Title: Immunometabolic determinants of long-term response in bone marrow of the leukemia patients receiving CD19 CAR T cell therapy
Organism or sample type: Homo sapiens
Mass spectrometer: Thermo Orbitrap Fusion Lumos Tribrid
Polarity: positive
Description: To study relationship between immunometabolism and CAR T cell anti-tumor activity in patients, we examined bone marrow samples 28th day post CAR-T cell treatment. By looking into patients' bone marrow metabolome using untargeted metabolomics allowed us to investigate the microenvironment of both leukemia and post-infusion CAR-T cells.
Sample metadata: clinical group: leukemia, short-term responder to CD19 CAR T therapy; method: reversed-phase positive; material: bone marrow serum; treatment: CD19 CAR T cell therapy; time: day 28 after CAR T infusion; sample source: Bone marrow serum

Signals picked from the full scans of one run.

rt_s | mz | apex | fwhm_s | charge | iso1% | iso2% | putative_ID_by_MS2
399 | 490.1529 | 2.3e7 | 3 | 1 | 25 | 3 | C24H28NO8S+
399 | 542.1491 | 7.9e6 | 2 | 1 | 24 | 5 |
400 | 313.1549 | 2.9e7 | 3 | 1 | 18 | 2 | C18H20N2O3 [M+H]+
401 | 264.1595 | 9.1e6 | 11 | 1 | 16 | - | C15H22NO3+
402 | 240.1806 | 6.6e6 | 2 | 1 | 10 | - | C10H26NO5+
403 | 251.1754 | 1.1e7 | 2 | 1 | 15 | - | Lidocaine-N-Oxide, C14H22N2O2 [M+H]+
404 | 565.2253 | 6.3e6 | 2 | 2 | 54 | - |
405 | 655.2808 | 1.2e7 | 2 | 2 | 66 | - |
422 | 663.2678 | 1.3e7 | 2 | 2 | 62 | - |
424 | 409.1793 | 1.2e7 | 3 | 1 | 22 | - |
427 | 698.7868 | 1.5e8 | 2 | 2 | 71 | - |
427 | 1396.5630 | 1.7e7 | 2 | 1 | 82 | 32 |
427 | 709.7757 | 1.3e7 | 3 | 2 | 75 | - |
427 | 717.7597 | 1.3e7 | 3 | 2 | 75 | - |
427 | 725.2423 | 8.1e6 | 3 | 2 | 118 | - |
429 | 226.0789 | 1.7e8 | 3 | 1 | 11 | 1 |
430 | 286.2014 | 9.4e6 | 3 | 1 | 20 | - | C15H28NO4+
431 | 526.1542 | 7.4e6 | 2 | 1 | 26 | - |
433 | 619.7518 | 2.7e7 | 2 | 2 | 65 | - |
433 | 1238.4944 | 8.6e6 | 2 | 1 | 68 | 27 |
435 | 186.2217 | 6.6e7 | 3 | 1 | 13 | 1 | C12H28N+
437 | 591.3177 | 6.2e6 | 2 | 1 | 38 | - |
440 | 202.2165 | 8.8e6 | 2 | 1 | 11 | - |
440 | 224.0632 | 1.8e8 | 2 | 1 | 11 | - |
442 | 514.1540 | 2.9e7 | 2 | 1 | 24 | - |
443 | 163.1329 | 6.8e6 | 3 | - | - | - |
450 | 310.2015 | 6.3e6 | 3 | - | - | - | CAR 10:3, C17H27NO4 [M+H]+
451 | 830.1980 | 1.2e7 | 4 | - | - | - |
451 | 920.0671 | 7.8e6 | 3 | - | - | - |
451 | 919.6375 | 7.1e6 | 4 | - | - | - |
451 | 830.3234 | 6.5e6 | 4 | - | - | - |
452 | 829.8220 | 3.5e7 | 4 | - | - | - |
452 | 829.6969 | 3.3e7 | 4 | - | - | - |
452 | 829.5716 | 2.7e7 | 4 | 2 | 70 | - |
452 | 829.9473 | 2.6e7 | 4 | - | - | - |
452 | 737.6205 | 2.5e7 | 4 | - | - | - |
452 | 948.2241 | 2.4e7 | 4 | - | - | - |
452 | 737.5092 | 2.0e7 | 4 | 3 | 99 | - |
452 | 948.0808 | 1.9e7 | 4 | - | - | - |
452 | 947.9377 | 1.7e7 | 4 | 1 | 12 | - |
452 | 737.9544 | 1.6e7 | 4 | - | - | - |
452 | 948.3673 | 1.4e7 | 4 | - | - | - |
452 | 664.0594 | 1.4e7 | 4 | - | - | - |
452 | 829.4465 | 1.4e7 | 4 | 1 | 23 | - |
452 | 737.3977 | 1.3e7 | 4 | 3 | 180 | - |
452 | 663.8589 | 1.2e7 | 4 | - | - | - |
452 | 948.5102 | 1.1e7 | 4 | - | - | - |
452 | 947.7942 | 1.1e7 | 3 | 1 | 43 | - |
452 | 804.9345 | 1.1e7 | 4 | - | - | - |
452 | 805.0595 | 1.0e7 | 4 | - | - | - |
452 | 919.7806 | 9.4e6 | 3 | - | - | - |
452 | 805.1851 | 9.2e6 | 4 | - | - | - |
452 | 664.1595 | 9.1e6 | 4 | - | - | - |
452 | 804.8088 | 8.7e6 | 3 | 2 | 57 | - |
452 | 919.9237 | 8.6e6 | 3 | - | - | - |
452 | 948.6536 | 7.1e6 | 4 | - | - | - |
452 | 663.7586 | 6.4e6 | 4 | 2 | 87 | - |
452 | 663.9593 | 1.1e7 | 4 | - | - | - |
452 | 382.1123 | 1.0e7 | 2 | - | - | - |
452 | 1346.7863 | 8.9e6 | 3 | - | - | - |
452 | 1346.9298 | 8.5e6 | 3 | - | - | - |
452 | 288.2172 | 5.7e6 | 2 | - | - | - |
453 | 1178.4396 | 2.2e7 | 3 | 1 | 9 | - |
453 | 1178.5645 | 2.1e7 | 3 | 1 | 6 | - |
453 | 1178.3143 | 1.6e7 | 3 | 2 | 105 | - |
453 | 1047.6141 | 1.5e7 | 3 | - | - | - |
453 | 1178.9405 | 1.4e7 | 3 | - | - | - |
453 | 1047.9479 | 1.3e7 | 2 | - | - | - |
453 | 1047.5023 | 1.0e7 | 3 | 3 | 121 | - |
453 | 1178.1894 | 1.0e7 | 2 | 2 | 225 | - |
453 | 1179.0654 | 8.8e6 | 3 | - | - | - |
453 | 1346.6431 | 7.6e6 | 2 | 1 | 25 | - |
453 | 1347.0729 | 7.1e6 | 3 | - | - | - |
453 | 1047.3910 | 6.3e6 | 3 | 3 | 211 | - |
453 | 1346.4987 | 5.8e6 | 3 | 1 | 39 | - |
453 | 336.0635 | 5.6e6 | 3 | - | - | - |
454 | 1079.7351 | 8.1e6 | 3 | 3 | 234 | - |
454 | 1214.9510 | 6.0e7 | 3 | 1 | 4 | - |
454 | 1215.0763 | 5.7e7 | 2 | - | - | - |
454 | 1214.8258 | 5.0e7 | 2 | 1 | 9 | - |
454 | 1214.7007 | 3.5e7 | 2 | 2 | 140 | - |
454 | 1215.3268 | 3.3e7 | 2 | - | - | - |
454 | 1215.4520 | 2.5e7 | 2 | - | - | - |
454 | 1214.5752 | 2.0e7 | 2 | 1 | 87 | - |
454 | 1388.3708 | 1.8e7 | 2 | - | - | - |
454 | 1079.9580 | 1.7e7 | 2 | 1 | 6 | - |
454 | 1388.5143 | 1.7e7 | 2 | - | - | - |
454 | 1080.2921 | 1.6e7 | 2 | - | - | - |
454 | 1388.2278 | 1.4e7 | 2 | 1 | 20 | - |
454 | 1388.6578 | 1.4e7 | 2 | - | - | - |
454 | 1079.8464 | 1.2e7 | 2 | 3 | 164 | - |
454 | 1388.0837 | 8.5e6 | 3 | 1 | 47 | - |
454 | 1214.4497 | 8.3e6 | 2 | - | - | - |
454 | 1388.8003 | 8.2e6 | 3 | - | - | - |
454 | 1080.6254 | 6.1e6 | 2 | - | - | - |
454 | 1387.9416 | 5.8e6 | 3 | 1 | 132 | - |
455 | 464.1914 | 5.6e6 | 3 | 1 | 26 | - | C23H30NO9+
457 | 514.1541 | 6.8e6 | 2 | 1 | 22 | - |
460 | 366.1172 | 3.3e7 | 3 | 1 | 17 | - |
460 | 224.0632 | 9.3e6 | 3 | - | - | - |
462 | 408.0847 | 1.2e7 | 2 | 1 | 21 | 32 |
466 | 1274.4920 | 4.8e7 | 3 | 1 | 6 | 1 |
466 | 1274.6352 | 4.8e7 | 3 | 1 | 3 | - |
466 | 1274.3491 | 4.7e7 | 2 | 1 | 12 | - |
466 | 1115.3065 | 3.7e7 | 2 | - | - | - |
466 | 1274.2056 | 3.6e7 | 3 | 1 | 31 | - |
466 | 1274.7781 | 3.4e7 | 3 | - | - | - |
466 | 1115.4318 | 3.4e7 | 3 | - | - | - |
466 | 1115.1815 | 3.3e7 | 3 | 1 | 4 | 4 |
466 | 1115.0565 | 2.8e7 | 2 | 2 | 97 | - |
466 | 1274.9213 | 2.6e7 | 3 | - | - | - |
466 | 1274.0625 | 1.9e7 | 3 | 1 | 80 | - |
466 | 1115.6824 | 1.6e7 | 3 | - | - | - |
466 | 1114.9307 | 1.4e7 | 3 | 1 | 42 | - |
466 | 1115.8079 | 1.2e7 | 2 | - | - | - |
466 | 1273.9202 | 1.1e7 | 2 | - | - | - |
466 | 1114.8052 | 5.8e6 | 3 | - | - | - |
468 | 1173.0149 | 9.4e6 | 3 | - | - | - |
468 | 1173.1581 | 8.4e6 | 3 | - | - | - |
469 | 1172.8720 | 9.7e6 | 3 | - | - | - |
469 | 1172.7285 | 7.5e6 | 3 | - | - | - |
469 | 1172.5856 | 5.9e6 | 2 | 1 | 31 | - |
470 | 1104.4401 | 1.1e7 | 2 | - | - | - |
470 | 1104.1891 | 9.1e6 | 3 | 2 | 76 | - |
470 | 981.7242 | 8.8e6 | 5 | - | - | - |
470 | 1104.5650 | 8.0e6 | 4 | - | - | - |
471 | 1104.3136 | 8.4e6 | 6 | - | - | - |
471 | 981.6137 | 8.3e6 | 5 | - | - | - |
471 | 981.8372 | 7.7e6 | 5 | - | - | - |
471 | 585.2709 | 7.3e6 | 2 | - | - | - |
471 | 1267.9290 | 5.8e6 | 3 | - | - | - |
472 | 1109.3133 | 1.5e7 | 3 | - | - | - |
472 | 1109.1884 | 1.4e7 | 3 | - | - | - |
472 | 178.2910 | 1.4e7 | 4 | - | - | - |
472 | 1108.9353 | 1.3e7 | 4 | 2 | 95 | - |
472 | 1109.0619 | 1.2e7 | 4 | 2 | 111 | - |
472 | 985.9469 | 1.0e7 | 3 | - | - | - |
472 | 1093.1806 | 8.6e6 | 4 | - | - | - |
472 | 986.3903 | 7.9e6 | 3 | - | - | - |
472 | 1109.8145 | 7.0e6 | 5 | - | - | - |
472 | 986.5015 | 6.2e6 | 5 | - | - | - |
472 | 985.8333 | 5.9e6 | 3 | - | - | - |
472 | 986.1689 | 1.7e7 | 3 | - | - | - |
472 | 1122.3169 | 1.0e7 | 4 | 2 | 96 | - |
472 | 1093.0564 | 9.7e6 | 2 | - | - | - |
472 | 986.2808 | 7.7e6 | 3 | - | - | - |
472 | 971.9414 | 6.3e6 | 3 | - | - | - |
472 | 971.8301 | 5.7e6 | 3 | - | - | - |
472 | 983.8316 | 5.6e6 | 3 | - | - | - |
472 | 1267.4959 | 5.5e6 | 5 | - | - | - |
473 | 1259.4979 | 7.1e7 | 3 | 1 | 8 | - |
473 | 881.8510 | 1.5e7 | 3 | - | - | - |
473 | 1122.4435 | 1.5e7 | 3 | - | - | - |
473 | 1258.9256 | 1.2e7 | 3 | - | - | - |
473 | 1103.9381 | 9.0e6 | 3 | - | - | - |
473 | 984.2792 | 7.6e6 | 2 | - | - | - |
473 | 1092.9293 | 7.5e6 | 4 | 2 | 86 | - |
473 | 979.2775 | 5.9e6 | 2 | - | - | - |
473 | 1093.5564 | 5.7e6 | 5 | - | - | - |
473 | 1102.0614 | 1.9e8 | 3 | 1 | 8 | 5 |
473 | 1102.1864 | 1.9e8 | 3 | 1 | 4 | - |
473 | 1102.3117 | 1.9e8 | 3 | - | - | - |
473 | 1101.9359 | 1.4e8 | 3 | 2 | 92 | - |
473 | 1086.1801 | 1.2e8 | 3 | - | - | - |
473 | 1086.3050 | 1.1e8 | 3 | - | - | - |
473 | 1086.0544 | 1.1e8 | 3 | - | - | - |
473 | 979.7222 | 1.1e8 | 3 | - | - | - |
473 | 1102.5619 | 1.0e8 | 3 | - | - | - |
473 | 1101.8109 | 8.5e7 | 3 | 1 | 58 | 13 |
473 | 1085.9295 | 8.4e7 | 3 | 2 | 102 | - |
473 | 979.6108 | 7.8e7 | 3 | 3 | 150 | - |
473 | 980.0560 | 7.5e7 | 3 | - | - | - |
473 | 1259.6408 | 6.9e7 | 3 | - | - | - |
473 | 1259.3542 | 6.9e7 | 3 | 1 | 11 | - |
473 | 1102.6874 | 6.8e7 | 3 | 1 | 9 | - |
473 | 965.4933 | 5.9e7 | 3 | - | - | - |
473 | 1086.5556 | 5.9e7 | 3 | - | - | - |
473 | 1259.2115 | 5.3e7 | 3 | 1 | 25 | - |
473 | 1259.7838 | 5.1e7 | 3 | - | - | - |
473 | 965.3826 | 5.0e7 | 3 | 3 | 101 | - |
473 | 979.4994 | 4.8e7 | 3 | 3 | 235 | - |
473 | 1241.3465 | 4.7e7 | 3 | - | - | - |
473 | 1085.8042 | 4.7e7 | 3 | 1 | 37 | - |
473 | 1259.9271 | 4.1e7 | 3 | - | - | - |
473 | 1241.2037 | 4.0e7 | 3 | - | - | - |
473 | 1086.6810 | 3.7e7 | 3 | - | - | - |
473 | 1101.6852 | 3.5e7 | 3 | - | - | - |
473 | 1259.0688 | 3.1e7 | 3 | 1 | 77 | - |
473 | 979.3880 | 2.4e7 | 3 | 1 | 81 | 33 |
473 | 1085.6787 | 2.3e7 | 3 | - | - | - |
473 | 1241.6331 | 2.3e7 | 3 | - | - | - |
473 | 178.2883 | 2.3e7 | 3 | - | - | - |
473 | 965.2703 | 2.2e7 | 3 | 3 | 243 | - |
473 | 1240.7748 | 1.6e7 | 3 | 1 | 93 | - |
473 | 881.7509 | 1.6e7 | 3 | 2 | 56 | - |
473 | 881.9509 | 1.6e7 | 3 | - | - | - |
473 | 1240.6298 | 1.5e7 | 2 | - | - | - |
473 | 966.1620 | 1.3e7 | 3 | - | - | - |
473 | 1106.5601 | 1.2e7 | 2 | - | - | - |
473 | 882.1507 | 1.2e7 | 3 | - | - | - |
473 | 1122.1941 | 1.1e7 | 3 | 2 | 80 | - |
473 | 1091.3055 | 1.1e7 | 3 | - | - | - |
473 | 997.9515 | 1.0e7 | 3 | - | - | - |
473 | 1469.2448 | 9.0e6 | 3 | 2 | 100 | - |
473 | 983.9445 | 8.6e6 | 3 | - | - | - |
473 | 869.2454 | 8.3e6 | 3 | - | - | - |
473 | 1106.4346 | 8.1e6 | 3 | 2 | 124 | - |
473 | 1468.9096 | 7.9e6 | 2 | 2 | 195 | - |
473 | 1101.5602 | 7.9e6 | 3 | - | - | - |
473 | 954.6000 | 6.9e6 | 3 | - | - | - |
473 | 868.9444 | 6.6e6 | 3 | - | - | - |
473 | 986.0582 | 6.5e6 | 5 | - | - | - |
473 | 1092.7977 | 6.4e6 | 3 | 2 | 92 | - |
473 | 1100.0590 | 6.3e6 | 3 | - | - | - |
473 | 1090.9301 | 6.2e6 | 4 | - | - | - |
473 | 1447.5701 | 5.7e6 | 3 | 3 | 166 | - |
473 | 1106.3098 | 5.6e6 | 3 | 1 | 79 | - |
474 | 1241.0609 | 4.9e7 | 3 | 1 | 12 | - |
474 | 1241.4897 | 3.1e7 | 3 | - | - | - |
474 | 965.8280 | 3.1e7 | 3 | - | - | - |
474 | 1240.9183 | 2.8e7 | 3 | - | - | - |
474 | 965.1586 | 1.2e7 | 3 | - | - | - |
474 | 869.1439 | 9.9e6 | 3 | - | - | - |
474 | 1469.5803 | 8.7e6 | 2 | - | - | - |
474 | 1226.6241 | 5.9e6 | 2 | - | - | - |
474 | 1226.7677 | 5.7e6 | 4 | - | - | - |
475 | 1073.5483 | 9.4e6 | 3 | - | - | - |
475 | 1073.4232 | 8.6e6 | 3 | - | - | - |
475 | 1073.6739 | 8.5e6 | 4 | - | - | - |
475 | 1073.2978 | 5.8e6 | 4 | - | - | - |
475 | 1107.0598 | 5.6e6 | 4 | - | - | - |
475 | 366.1172 | 9.9e6 | 2 | - | - | - |
477 | 1082.9373 | 6.1e6 | 3 | - | - | - |
478 | 1083.0628 | 5.8e6 | 3 | - | - | - |
483 | 1242.3526 | 1.8e7 | 6 | - | - | - |
483 | 1159.3963 | 1.5e7 | 3 | 3 | 132 | - |
483 | 966.5536 | 1.4e7 | 4 | - | - | - |
483 | 966.3310 | 1.1e7 | 3 | 3 | 91 | - |
483 | 1337.8417 | 8.0e6 | 5 | - | - | - |
483 | 1242.0654 | 7.4e6 | 5 | 2 | 201 | - |
483 | 1338.0712 | 7.2e6 | 4 | - | - | - |
483 | 1159.1954 | 7.1e6 | 5 | 3 | 310 | - |
483 | 915.7365 | 6.6e6 | 3 | - | - | - |
483 | 966.7783 | 6.3e6 | 3 | - | - | - |
484 | 1087.2487 | 2.7e7 | 2 | 1 | 21 | - |
484 | 1087.1853 | 2.6e7 | 3 | 1 | 23 | - |
484 | 1087.3115 | 2.5e7 | 2 | - | - | - |
484 | 1242.4257 | 2.4e7 | 4 | - | - | - |
484 | 1159.4617 | 2.4e7 | 3 | - | - | - |
484 | 1242.2824 | 2.2e7 | 3 | - | - | - |
484 | 1233.1354 | 2.2e7 | 3 | - | - | - |
484 | 1023.2929 | 2.1e7 | 3 | - | - | - |
484 | 1023.2330 | 2.1e7 | 4 | - | - | - |
484 | 1087.3729 | 2.0e7 | 4 | 1 | 18 | 21 |
484 | 1159.5979 | 1.9e7 | 2 | - | - | - |
484 | 1087.0591 | 1.7e7 | 5 | - | - | - |
484 | 1087.1221 | 1.7e7 | 3 | - | - | - |
484 | 1232.9931 | 1.6e7 | 3 | 2 | 80 | - |
484 | 1023.1734 | 1.4e7 | 3 | - | - | - |
484 | 1016.0559 | 1.4e7 | 2 | - | - | - |
484 | 959.4960 | 1.4e7 | 3 | - | - | - |
484 | 1086.9966 | 1.4e7 | 3 | - | - | - |
484 | 1159.7973 | 1.4e7 | 4 | - | - | - |
484 | 1150.7919 | 1.3e7 | 4 | 3 | 264 | - |
484 | 1242.2105 | 1.3e7 | 3 | 2 | 91 | - |
484 | 1023.4699 | 1.3e7 | 4 | - | - | - |
484 | 966.6102 | 1.3e7 | 3 | - | - | - |
484 | 1022.9959 | 1.2e7 | 2 | - | - | - |
484 | 1449.1603 | 1.2e7 | 3 | - | - | - |
484 | 1242.4975 | 1.2e7 | 3 | - | - | - |
484 | 1159.3283 | 1.2e7 | 2 | 3 | 243 | - |
484 | 1242.1394 | 1.1e7 | 4 | - | - | - |
484 | 1159.9302 | 1.0e7 | 4 | - | - | - |
484 | 1328.1457 | 1.0e7 | 4 | - | - | - |
484 | 966.4990 | 1.0e7 | 4 | - | - | - |
484 | 1023.6468 | 9.7e6 | 2 | - | - | - |
484 | 1232.9188 | 8.6e6 | 5 | 2 | 155 | - |
484 | 966.8346 | 8.3e6 | 5 | - | - | - |
484 | 1438.6562 | 8.1e6 | 3 | - | - | - |
484 | 1449.4940 | 8.1e6 | 3 | - | - | - |
484 | 1337.7634 | 7.5e6 | 5 | - | - | - |
484 | 1337.6084 | 7.4e6 | 6 | - | - | - |
484 | 1448.9929 | 7.4e6 | 4 | 3 | 132 | - |
484 | 1233.7079 | 5.9e6 | 4 | - | - | - |
484 | 1086.8072 | 5.9e6 | 5 | - | - | - |
484 | 1079.3069 | 3.3e7 | 3 | - | - | - |
484 | 1015.7602 | 2.6e7 | 3 | - | - | - |
484 | 1015.8196 | 2.4e7 | 2 | - | - | - |
484 | 1015.7008 | 2.2e7 | 4 | - | - | - |
484 | 1150.9263 | 2.1e7 | 3 | - | - | - |
484 | 1233.3497 | 2.0e7 | 3 | - | - | - |
484 | 1023.3506 | 1.9e7 | 5 | - | - | - |
484 | 966.4436 | 1.8e7 | 3 | - | - | - |
484 | 1079.1184 | 1.7e7 | 3 | 2 | 79 | - |
484 | 1015.6423 | 1.7e7 | 2 | - | - | - |
484 | 1079.0560 | 1.7e7 | 3 | - | - | - |
484 | 1079.4330 | 1.7e7 | 2 | - | - | - |
484 | 1150.8579 | 1.7e7 | 3 | 3 | 121 | - |
484 | 959.3842 | 1.4e7 | 3 | - | - | - |
484 | 1438.5712 | 1.4e7 | 3 | - | - | - |
484 | 1023.5279 | 1.4e7 | 3 | - | - | - |
484 | 1023.1135 | 1.3e7 | 5 | - | - | - |
484 | 1328.0674 | 1.3e7 | 2 | - | - | - |
484 | 966.3869 | 1.2e7 | 3 | 3 | 92 | - |
484 | 1233.0644 | 1.2e7 | 5 | 2 | 83 | - |
484 | 1151.3281 | 1.2e7 | 3 | - | - | - |
484 | 1327.8366 | 1.2e7 | 2 | - | - | - |
484 | 1078.8658 | 1.1e7 | 3 | 2 | 207 | - |
484 | 1078.9948 | 9.8e6 | 5 | 2 | 101 | - |
484 | 1150.7236 | 9.4e6 | 3 | 3 | 227 | - |
484 | 1015.9954 | 9.2e6 | 3 | - | - | - |
484 | 1015.5226 | 8.6e6 | 5 | - | - | - |
484 | 1016.1736 | 8.4e6 | 3 | - | - | - |
484 | 1023.5880 | 8.3e6 | 3 | - | - | - |
484 | 1328.2994 | 8.1e6 | 4 | - | - | - |
484 | 1008.3471 | 8.0e6 | 4 | - | - | - |
484 | 1232.7753 | 8.0e6 | 3 | 2 | 235 | - |
484 | 1223.9895 | 7.8e6 | 5 | - | - | - |
484 | 1337.9188 | 7.8e6 | 5 | - | - | - |
484 | 1008.0520 | 7.7e6 | 3 | - | - | - |
484 | 1242.6393 | 7.6e6 | 4 | - | - | - |
484 | 1328.2216 | 7.4e6 | 3 | - | - | - |
484 | 1142.5228 | 7.3e6 | 5 | - | - | - |
484 | 1327.9111 | 7.2e6 | 4 | - | - | - |
484 | 1438.4871 | 7.1e6 | 4 | - | - | - |
484 | 959.6084 | 6.9e6 | 5 | - | - | - |
484 | 1449.0723 | 6.8e6 | 3 | - | - | - |
484 | 1008.2857 | 6.8e6 | 3 | - | - | - |
484 | 1008.1094 | 6.6e6 | 3 | - | - | - |
484 | 1144.4569 | 5.6e6 | 3 | - | - | - |
485 | 1079.1815 | 3.4e7 | 3 | - | - | - |
485 | 1023.4102 | 2.6e7 | 3 | - | - | - |
485 | 1150.9945 | 2.4e7 | 3 | - | - | - |
485 | 1233.2066 | 2.2e7 | 3 | - | - | - |
485 | 1015.9377 | 2.0e7 | 3 | - | - | - |
485 | 959.4401 | 1.6e7 | 3 | - | - | - |
485 | 1015.8781 | 1.4e7 | 3 | - | - | - |
485 | 178.2899 | 1.3e7 | 5 | - | - | - |
485 | 1086.9349 | 1.1e7 | 5 | 2 | 182 | - |
485 | 1224.0588 | 1.0e7 | 2 | - | - | - |
485 | 1008.1674 | 1.0e7 | 3 | - | - | - |
485 | 1015.5837 | 9.5e6 | 3 | - | - | - |
485 | 1438.8237 | 8.4e6 | 3 | - | - | - |
485 | 1071.2438 | 7.9e6 | 3 | - | - | - |
485 | 1142.3907 | 7.9e6 | 3 | - | - | - |
485 | 959.2178 | 7.7e6 | 3 | 3 | 135 | - |
485 | 1089.5583 | 7.1e6 | 3 | - | - | - |
485 | 1071.3055 | 6.9e6 | 3 | - | - | - |
485 | 1023.0558 | 5.9e6 | 5 | - | - | - |
485 | 1224.2029 | 5.7e6 | 5 | - | - | - |
485 | 1087.6246 | 5.6e6 | 4 | - | - | - |
485 | 1079.2453 | 2.8e7 | 4 | - | - | - |
485 | 1151.2604 | 1.4e7 | 5 | - | - | - |
485 | 1071.0511 | 1.2e7 | 3 | - | - | - |
485 | 959.3279 | 1.1e7 | 4 | - | - | - |
485 | 1071.4309 | 8.8e6 | 5 | - | - | - |
485 | 1087.5605 | 8.3e6 | 5 | - | - | - |
487 | 1078.9297 | 1.3e7 | 5 | - | - | - |
487 | 316.2485 | 1.2e7 | 2 | - | - | - | CAR 10:0, C17H33NO4 [M+H]+
492 | 338.1224 | 1.7e7 | 2 | 1 | 15 | - |
492 | 226.1803 | 6.9e6 | 2 | - | - | - | C13H24NO2+
498 | 412.2849 | 7.6e6 | 3 | 1 | 30 | - | C26H38NO3+
498 | 466.3163 | 7.4e6 | 2 | 1 | 29 | - | glycocholic acid, C26H43NO6 [M+H]+
498 | 430.2953 | 5.6e6 | 2 | 1 | 30 | - | C26H40NO4+
499 | 274.2741 | 1.3e7 | 2 | 1 | 17 | - |
505 | 522.3553 | 1.1e7 | 69 | - | - | - | LPC 18:1, C26H52NO7P [M+H]+
506 | 350.1224 | 2.7e8 | 2 | 1 | 17 | 1 |
506 | 281.0896 | 2.2e7 | 2 | 1 | 13 | - |
508 | 394.1143 | 1.2e7 | 2 | 1 | 18 | - |
510 | 368.2794 | 5.9e6 | 2 | - | - | - | C21H38NO4+
511 | 583.2550 | 2.7e7 | 2 | 1 | 35 | 6 |
513 | 344.2795 | 5.6e6 | 2 | - | - | - |
514 | 255.1775 | 5.8e6 | 49 | - | - | - |
515 | 496.3398 | 1.2e7 | 66 | - | - | - | LPC 16:0, C24H50NO7P [M+H]+
519 | 228.1960 | 9.4e6 | 4 | 1 | 13 | - | C13H26NO2+
519 | 512.3344 | 8.8e6 | 4 | 1 | 25 | 5 |
520 | 279.0933 | 7.3e6 | 2 | 1 | 18 | - |
524 | 370.2950 | 9.1e6 | 2 | 1 | 21 | - | CAR 14:1, C21H39NO4 [M+H]+
524 | 593.3331 | 5.7e6 | 3 | 1 | 38 | 7 |
525 | 158.1539 | 8.9e6 | 3 | 1 | 11 | - | C9H20NO+
530 | 414.3004 | 2.5e7 | 2 | 1 | 29 | 4 | C26H40NO3+
530 | 432.3108 | 1.0e7 | 2 | 1 | 30 | - | Glycoursodeoxycholic acid, C26H43NO5 [M+H-H2O]+
530 | 450.3214 | 8.3e6 | 2 | 1 | 29 | - | Glycoursodeoxycholic acid, C26H43NO5 [M+H]+
537 | 414.3005 | 3.3e7 | 2 | 1 | 30 | 5 | C26H40NO3+
537 | 450.3216 | 2.0e7 | 2 | 1 | 29 | 5 | C26H44NO5+
537 | 432.3110 | 1.2e7 | 2 | 1 | 27 | - |
540 | 286.1439 | 5.6e6 | 2 | 1 | 21 | - |
542 | 376.2594 | 1.2e8 | 3 | 1 | 23 | 3 | C21H34N3O3+
542 | 393.2861 | 2.8e7 | 3 | 1 | 22 | - |
542 | 209.1172 | 1.8e7 | 3 | 1 | 12 | - | C12H17O3+
542 | 251.1278 | 1.6e7 | 3 | 1 | 14 | - | C14H19O4+
542 | 421.3175 | 1.3e7 | 3 | 1 | 21 | - |
542 | 398.2414 | 9.1e6 | 3 | 1 | 24 | - |
543 | 327.0083 | 7.6e6 | 3 | 1 | 9 | 91 | C9H19Cl3O4P+
549 | 424.3424 | 1.1e7 | 2 | 1 | 28 | - | C25H46NO4+
554 | 415.2118 | 5.1e7 | 2 | 1 | 25 | 4 |
554 | 460.2696 | 1.6e7 | 2 | 1 | 30 | 5 | C26H38NO6+
554 | 432.2382 | 1.5e7 | 2 | 1 | 26 | 4 |
554 | 437.1936 | 1.3e7 | 2 | 1 | 25 | 4 |
558 | 400.3422 | 1.3e7 | 2 | 1 | 25 | - | C23H46NO4+
